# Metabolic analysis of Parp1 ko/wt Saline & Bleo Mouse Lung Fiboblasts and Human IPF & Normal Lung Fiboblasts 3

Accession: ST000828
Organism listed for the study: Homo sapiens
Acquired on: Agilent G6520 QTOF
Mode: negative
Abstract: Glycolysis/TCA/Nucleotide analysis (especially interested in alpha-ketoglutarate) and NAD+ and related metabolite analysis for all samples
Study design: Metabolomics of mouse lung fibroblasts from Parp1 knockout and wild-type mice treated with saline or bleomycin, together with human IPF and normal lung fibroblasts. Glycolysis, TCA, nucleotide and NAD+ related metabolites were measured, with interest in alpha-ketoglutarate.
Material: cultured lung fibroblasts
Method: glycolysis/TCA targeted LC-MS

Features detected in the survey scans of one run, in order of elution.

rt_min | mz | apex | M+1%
28.07 | 279.161 | 6.9e2 | -
28.09 | 795.556 | 9.8e2 | -
28.11 | 605.997 | 1.4e3 | -
28.11 | 325.014 | 8.5e2 | -
28.12 | 208.071 | 1.6e3 | -
28.12 | 116.969 | 1.3e3 | -
28.12 | 1008.006 | 7.5e2 | -
28.14 | 136.932 | 1.7e3 | -
28.14 | 132.899 | 1.0e3 | -
28.14 | 305.020 | 9.0e2 | -
28.14 | 646.449 | 7.0e2 | -
28.16 | 313.169 | 7.2e2 | -
28.17 | 265.147 | 1.5e3 | -
28.19 | 728.991 | 1.1e3 | -
28.19 | 1046.005 | 7.2e2 | -
28.21 | 132.900 | 1.1e3 | -
28.22 | 227.203 | 1.5e3 | -
28.22 | 423.088 | 8.9e2 | -
28.22 | 195.906 | 8.2e2 | -
28.26 | 271.087 | 9.0e2 | -
28.26 | 276.051 | 7.0e2 | -
28.27 | 1031.015 | 1.1e3 | -
28.27 | 286.909 | 9.2e2 | -
28.27 | 700.508 | 7.6e2 | -
28.29 | 174.953 | 1.2e3 | -
28.29 | 121.036 | 9.4e2 | -
28.29 | 299.003 | 8.9e2 | -
28.31 | 262.060 | 1.0e3 | -
28.31 | 316.064 | 8.2e2 | -
28.36 | 209.068 | 9.0e2 | -
28.36 | 176.985 | 7.4e2 | -
28.37 | 709.939 | 7.4e2 | -
28.39 | 274.050 | 1.4e3 | -
28.39 | 265.144 | 1.2e3 | -
28.39 | 286.914 | 8.7e2 | -
28.39 | 176.895 | 8.0e2 | -
28.41 | 116.968 | 1.1e3 | -
28.42 | 187.096 | 7.0e2 | -
28.44 | 856.979 | 1.2e3 | -
28.44 | 195.032 | 8.5e2 | -
28.46 | 269.245 | 7.5e2 | -
28.47 | 136.931 | 1.7e3 | -
28.47 | 177.041 | 9.7e2 | -
28.47 | 250.038 | 8.2e2 | -
28.49 | 263.052 | 1.5e3 | -
28.49 | 724.496 | 1.3e3 | -
28.49 | 728.996 | 8.9e2 | -
28.49 | 130.087 | 7.9e2 | -
28.49 | 223.022 | 7.2e2 | -
28.51 | 959.974 | 1.8e3 | -
28.51 | 345.088 | 1.0e3 | -
28.51 | 155.946 | 7.3e2 | -
28.52 | 417.075 | 7.7e2 | -
28.52 | 242.220 | 7.1e2 | -
28.54 | 271.157 | 7.7e2 | -
28.56 | 265.148 | 1.4e3 | -
28.56 | 199.168 | 8.1e2 | -
28.56 | 121.032 | 7.5e2 | -
28.56 | 978.971 | 7.1e2 | -
28.56 | 134.971 | 6.9e2 | -
28.59 | 305.022 | 7.8e2 | -
28.62 | 856.981 | 8.3e2 | -
28.66 | 195.906 | 9.8e2 | -
28.66 | 271.086 | 7.5e2 | -
28.67 | 274.052 | 1.2e3 | -
28.67 | 191.020 | 8.0e2 | -
28.72 | 115.075 | 1.4e3 | -
28.72 | 177.038 | 1.0e3 | -
28.72 | 286.911 | 7.3e2 | -
28.74 | 262.060 | 7.3e2 | -
28.76 | 339.030 | 8.6e2 | -
28.77 | 279.233 | 8.1e2 | -
28.79 | 792.570 | 8.6e2 | -
28.81 | 417.069 | 7.3e2 | -
28.82 | 299.002 | 8.9e2 | -
28.86 | 195.903 | 9.2e2 | -
28.87 | 1031.014 | 1.1e3 | -
28.87 | 174.987 | 8.1e2 | -
28.89 | 171.101 | 1.2e3 | -
28.91 | 192.954 | 7.9e2 | -
28.94 | 724.491 | 1.2e3 | -
28.96 | 132.900 | 1.3e3 | -
28.96 | 176.894 | 8.7e2 | -
28.97 | 176.986 | 1.0e3 | -
28.99 | 983.996 | 1.6e3 | -
28.99 | 293.176 | 1.4e3 | -
28.99 | 423.093 | 9.6e2 | -
29.01 | 603.958 | 7.8e2 | -
29.02 | 193.053 | 2.1e3 | -
29.02 | 1008.005 | 9.4e2 | -
29.02 | 116.966 | 9.1e2 | -
29.02 | 209.067 | 7.3e2 | -
29.06 | 271.083 | 8.1e2 | -
29.07 | 137.891 | 1.2e3 | -
29.07 | 265.144 | 1.1e3 | -
29.07 | 271.155 | 9.3e2 | -
29.09 | 255.821 | 7.1e2 | -
29.11 | 174.955 | 1.1e3 | -
29.12 | 225.079 | 7.0e2 | -
29.14 | 112.984 | 9.3e2 | -
